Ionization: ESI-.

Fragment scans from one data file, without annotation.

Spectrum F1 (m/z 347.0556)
209.0089:2 183.0295:3 181.0137:6 178.9984:4 165.0190:24 153.0190:100 137.0240:15 111.0080:5 107.0133:9

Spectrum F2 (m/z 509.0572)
209.0089:2 183.0295:3 181.0137:6 178.9984:4 165.0190:24 153.0190:100 137.0240:15 111.0080:5 107.0133:9

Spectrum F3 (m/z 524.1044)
209.0089:2 183.0295:3 181.0138:8 178.9983:4 165.0191:27 153.0189:100 137.0239:17 111.0081:6 107.0133:11

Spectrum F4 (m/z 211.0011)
209.0085:2 181.0139:6 178.9983:3 165.0191:27 153.0190:100 137.0240:14 111.0082:5 107.0133:9

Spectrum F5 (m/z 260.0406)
209.0085:2 181.0139:7 178.9983:3 165.0191:27 153.0190:100 137.0240:14 111.0082:5 107.0133:9

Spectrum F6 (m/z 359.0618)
209.0085:2 181.0139:7 178.9983:3 165.0191:27 153.0190:100 137.0240:14 111.0082:5 107.0133:9
